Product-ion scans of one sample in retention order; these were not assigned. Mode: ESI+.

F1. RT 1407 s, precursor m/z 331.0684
59.060 = 65
59.076 = 16
111.044 = 44
125.097 = 25
127.132 = 79
160.033 = 999
194.021 = 425
194.062 = 13
235.194 = 46
313.086 = 67

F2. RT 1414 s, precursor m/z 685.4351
60.053 = 51
73.064 = 53
125.017 = 73
208.170 = 30
453.240 = 58
569.136 = 93
617.228 = 79
623.129 = 39
667.200 = 60
685.434 = 999

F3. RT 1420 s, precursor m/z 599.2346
73.064 = 68
89.061 = 41
123.079 = 47
173.020 = 78
409.265 = 38
433.119 = 53
444.176 = 48
531.208 = 31
542.169 = 42
599.231 = 999

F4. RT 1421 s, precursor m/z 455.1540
45.033 = 123
160.033 = 129
160.061 = 55
160.172 = 33
162.996 = 246
249.152 = 129
358.152 = 123
367.210 = 30
438.133 = 74
455.152 = 999

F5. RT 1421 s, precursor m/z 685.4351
357.071 = 117
363.089 = 51
385.226 = 46
412.123 = 29
422.100 = 22
423.108 = 40
434.107 = 73
480.124 = 122
548.453 = 20
685.433 = 999

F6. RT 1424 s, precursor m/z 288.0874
189.151 = 302
197.147 = 49
270.075 = 999
288.086 = 727

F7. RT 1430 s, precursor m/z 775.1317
160.036 = 145
365.068 = 130
434.124 = 999
481.257 = 95
502.107 = 217
571.105 = 95
571.169 = 357
639.153 = 411
661.277 = 83
707.141 = 323

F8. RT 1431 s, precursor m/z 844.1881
160.036 = 178
184.083 = 160
434.122 = 939
435.124 = 257
571.166 = 341
640.155 = 181
708.145 = 390
708.207 = 822
776.195 = 999
811.998 = 175

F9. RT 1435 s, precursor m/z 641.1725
160.033 = 361
162.048 = 209
366.064 = 168
367.075 = 176
369.101 = 114
399.086 = 100
434.124 = 550
436.140 = 999
504.128 = 105
573.179 = 118

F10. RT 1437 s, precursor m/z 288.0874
97.962 = 217
162.051 = 442
162.087 = 34
168.061 = 745
199.129 = 300
288.087 = 999

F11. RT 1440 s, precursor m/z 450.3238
86.908 = 53
116.071 = 106
160.025 = 89
250.102 = 90
346.308 = 63
358.307 = 116
360.279 = 45
360.322 = 666
404.310 = 62
450.321 = 999

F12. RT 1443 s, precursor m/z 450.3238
162.042 = 35
194.066 = 34
253.095 = 56
274.145 = 69
319.297 = 55
322.205 = 43
323.208 = 59
360.321 = 341
397.140 = 47
450.318 = 999

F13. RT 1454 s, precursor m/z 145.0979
56.049 = 999
58.063 = 94
58.071 = 33
71.058 = 387
101.116 = 114
116.068 = 50
145.102 = 190

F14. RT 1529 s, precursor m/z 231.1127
74.017 = 172
83.077 = 67
91.045 = 125
111.035 = 97
137.096 = 107
156.068 = 72
157.077 = 597
158.087 = 999
175.031 = 82
214.076 = 295

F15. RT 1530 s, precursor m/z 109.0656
41.034 = 155
53.032 = 999
55.047 = 701
55.080 = 56
65.025 = 134
66.038 = 209
79.046 = 215
81.061 = 615
91.040 = 399
94.031 = 405

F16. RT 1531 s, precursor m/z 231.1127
74.014 = 110
85.063 = 129
86.087 = 19
156.071 = 107
157.078 = 999
158.085 = 947
158.143 = 18
170.086 = 388
195.109 = 141
214.075 = 80

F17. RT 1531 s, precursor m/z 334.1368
58.059 = 59
69.063 = 81
109.090 = 35
124.101 = 60
216.030 = 43
224.040 = 57
237.109 = 168
317.102 = 999
317.154 = 97
317.186 = 15

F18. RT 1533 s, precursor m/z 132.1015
58.057 = 999
59.066 = 175
60.073 = 224
62.919 = 49
67.924 = 174
72.045 = 42
73.020 = 494
77.030 = 118
86.086 = 32
116.059 = 125

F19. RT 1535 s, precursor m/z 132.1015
43.050 = 262
45.028 = 132
58.060 = 999
59.067 = 183
60.076 = 403
60.090 = 63
69.947 = 17
73.024 = 126
86.091 = 181

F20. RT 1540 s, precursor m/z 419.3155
57.064 = 432
71.078 = 752
85.094 = 580
101.052 = 88
149.016 = 999
205.183 = 89
226.038 = 107
255.108 = 81
345.154 = 124
419.317 = 270

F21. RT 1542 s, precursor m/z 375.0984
64.972 = 392
100.027 = 548
100.065 = 42
165.155 = 70
182.073 = 999
182.114 = 70
209.090 = 220
255.222 = 444
358.142 = 123
358.250 = 316

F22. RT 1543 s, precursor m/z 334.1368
169.073 = 242
217.119 = 365
217.159 = 40
236.175 = 137
313.998 = 16
317.040 = 166
317.099 = 999
317.186 = 33
317.752 = 92
332.345 = 80

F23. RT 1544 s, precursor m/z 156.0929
43.046 = 102
54.033 = 153
56.041 = 92
79.043 = 119
81.059 = 340
82.063 = 729
86.049 = 83
110.056 = 86
114.042 = 219
156.089 = 999

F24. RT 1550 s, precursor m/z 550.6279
57.063 = 999
117.080 = 588
199.112 = 885
210.137 = 424
236.020 = 327
338.259 = 512
339.262 = 236
369.047 = 464
369.185 = 234
436.325 = 347

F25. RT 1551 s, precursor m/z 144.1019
43.012 = 62
58.058 = 999
59.066 = 959
59.088 = 53
68.043 = 199
69.042 = 226
71.984 = 78
74.063 = 74
97.024 = 19
98.064 = 47

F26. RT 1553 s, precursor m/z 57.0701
41.032 = 999

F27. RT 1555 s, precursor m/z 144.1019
42.028 = 36
58.060 = 999
59.067 = 727
67.929 = 50
68.043 = 58
81.045 = 16
84.047 = 39
84.075 = 100
90.008 = 56
98.065 = 31

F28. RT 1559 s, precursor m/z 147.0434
43.010 = 23
58.056 = 159
65.029 = 229
70.053 = 36
75.013 = 42
91.044 = 999
91.089 = 22
101.028 = 39
116.061 = 21
119.038 = 619

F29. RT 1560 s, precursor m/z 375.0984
45.036 = 818
45.060 = 63
87.966 = 592
167.999 = 999
256.221 = 613
287.257 = 378
317.156 = 331
357.164 = 203
357.185 = 72
371.035 = 62

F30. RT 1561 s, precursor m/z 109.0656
41.030 = 702
65.027 = 999
67.044 = 982
79.042 = 467
81.058 = 331
91.039 = 333
92.037 = 639
94.028 = 816
94.040 = 468
107.035 = 171

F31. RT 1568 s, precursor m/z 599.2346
59.055 = 143
89.054 = 156
131.063 = 88
175.088 = 76
278.130 = 137
293.082 = 98
307.252 = 89
339.284 = 181
564.276 = 125
599.230 = 999

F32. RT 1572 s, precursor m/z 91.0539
62.926 = 21
65.037 = 999
65.069 = 34
73.081 = 46
73.091 = 28
91.053 = 687

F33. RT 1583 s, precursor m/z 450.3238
59.062 = 87
111.117 = 136
147.100 = 159
153.091 = 148
184.073 = 141
233.078 = 84
283.259 = 137
323.210 = 117
360.323 = 560
450.320 = 999

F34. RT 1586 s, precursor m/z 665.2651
99.079 = 84
117.089 = 105
286.961 = 92
286.991 = 247
485.203 = 847
497.274 = 145
553.332 = 95
608.392 = 118
609.379 = 90
665.267 = 999

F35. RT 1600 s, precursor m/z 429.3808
81.060 = 805
123.042 = 458
131.084 = 386
159.075 = 682
175.110 = 999
198.184 = 607
213.145 = 536
233.085 = 610
311.179 = 378
411.287 = 170

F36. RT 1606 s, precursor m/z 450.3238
81.071 = 117
123.041 = 193
268.207 = 48
275.096 = 110
358.172 = 159
358.309 = 153
360.321 = 390
360.844 = 43
397.312 = 37
450.318 = 999

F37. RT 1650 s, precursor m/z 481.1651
57.071 = 56
149.013 = 117
186.105 = 378
208.081 = 81
252.076 = 999
340.154 = 61
353.185 = 55
403.385 = 56
422.093 = 117
481.170 = 145

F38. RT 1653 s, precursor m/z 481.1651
149.014 = 210
165.011 = 153
184.061 = 36
185.153 = 36
186.106 = 820
252.048 = 69
252.078 = 999
394.086 = 45
394.194 = 37
439.804 = 35

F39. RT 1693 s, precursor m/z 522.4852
73.063 = 725
73.097 = 70
188.165 = 999
222.980 = 256
261.291 = 59
315.174 = 59
346.254 = 170
453.962 = 202
505.460 = 123
522.490 = 251

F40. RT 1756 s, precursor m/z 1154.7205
132.078 = 281
520.514 = 871
521.507 = 999
538.522 = 354
682.560 = 440
683.560 = 265
700.573 = 289
701.579 = 643
845.610 = 317
1136.712 = 522

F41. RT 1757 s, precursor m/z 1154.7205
172.053 = 370
285.132 = 345
520.516 = 506
521.507 = 528
538.514 = 999
824.092 = 412
854.232 = 738
863.629 = 317
1023.819 = 384
1136.716 = 440

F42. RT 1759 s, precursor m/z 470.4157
45.045 = 243
46.065 = 999
57.068 = 67
109.051 = 25
127.066 = 150
132.076 = 210
155.071 = 45
295.036 = 21
309.279 = 31
321.031 = 44

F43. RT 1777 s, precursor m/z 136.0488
107.073 = 661
119.047 = 361
136.052 = 999

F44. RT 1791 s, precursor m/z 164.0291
62.983 = 999
63.004 = 64
76.077 = 903
105.034 = 404
105.076 = 21
120.093 = 465
120.122 = 37

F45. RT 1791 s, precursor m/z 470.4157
44.022 = 46
45.045 = 999
46.066 = 921
85.098 = 46
109.063 = 67
127.071 = 39
127.145 = 29
155.034 = 37
155.066 = 73
355.171 = 46

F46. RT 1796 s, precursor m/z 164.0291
62.980 = 999
63.016 = 33
63.033 = 26
72.102 = 12
92.978 = 12
118.050 = 249
120.002 = 177
144.020 = 183
144.049 = 14
144.066 = 25

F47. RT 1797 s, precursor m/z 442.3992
59.059 = 999
111.042 = 116
155.069 = 58
162.048 = 36
256.126 = 110
257.245 = 38
364.191 = 41
367.809 = 39
393.334 = 41
417.183 = 65

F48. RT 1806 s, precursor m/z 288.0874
85.024 = 207
85.043 = 35
88.073 = 390
88.108 = 24
120.994 = 36
168.065 = 147
190.154 = 185
253.098 = 281
288.085 = 999

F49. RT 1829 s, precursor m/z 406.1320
151.046 = 48
153.090 = 42
230.105 = 60
244.078 = 48
305.085 = 95
347.091 = 28
360.320 = 242
388.063 = 28
388.118 = 74
406.131 = 999

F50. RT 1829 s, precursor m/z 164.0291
62.981 = 999
63.016 = 44
80.023 = 444
80.045 = 67
120.101 = 180
120.137 = 14
133.084 = 52

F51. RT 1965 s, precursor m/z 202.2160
82.941 = 324
82.981 = 21
86.099 = 249
98.076 = 65
142.158 = 999
174.036 = 109
174.066 = 16

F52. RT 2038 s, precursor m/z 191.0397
81.047 = 574
147.981 = 44
191.041 = 999

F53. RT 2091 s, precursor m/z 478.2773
97.099 = 105
175.118 = 70
191.033 = 61
196.100 = 124
305.162 = 154
351.971 = 53
414.996 = 66
444.216 = 71
461.237 = 66
478.276 = 999

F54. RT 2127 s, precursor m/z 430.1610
40.961 = 46
45.046 = 97
57.065 = 33
124.121 = 75
156.072 = 18
244.134 = 53
311.272 = 55
311.295 = 100
394.172 = 15
430.159 = 999

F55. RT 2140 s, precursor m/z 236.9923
57.032 = 624
57.063 = 29
144.093 = 999
144.129 = 61
186.058 = 563
186.118 = 37
226.962 = 47

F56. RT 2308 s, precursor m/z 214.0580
46.049 = 999
147.828 = 115
154.082 = 400

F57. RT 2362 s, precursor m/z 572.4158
84.044 = 199
85.084 = 122
102.057 = 48
130.048 = 112
148.061 = 999
155.055 = 44
281.209 = 47
527.296 = 53
555.404 = 38
572.408 = 49

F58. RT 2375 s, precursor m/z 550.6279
46.065 = 70
89.061 = 117
102.069 = 86
110.069 = 43
202.023 = 51
303.256 = 114
427.322 = 26
432.204 = 40
471.175 = 59
550.627 = 999

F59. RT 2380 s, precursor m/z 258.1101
71.070 = 61
86.098 = 272
104.111 = 999
124.978 = 110
125.002 = 203
140.998 = 161
165.986 = 62
168.010 = 156
179.984 = 59
184.076 = 154

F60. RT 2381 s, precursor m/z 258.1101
45.036 = 118
86.100 = 108
104.110 = 999
125.002 = 152
142.061 = 35
165.993 = 177
168.009 = 51
170.061 = 37
178.987 = 49
184.078 = 143

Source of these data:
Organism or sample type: Homo sapiens
MS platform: 6545 Q-TOF LC/MS
This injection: dose: 10 uL injection; gradient duration: 120 min
Project: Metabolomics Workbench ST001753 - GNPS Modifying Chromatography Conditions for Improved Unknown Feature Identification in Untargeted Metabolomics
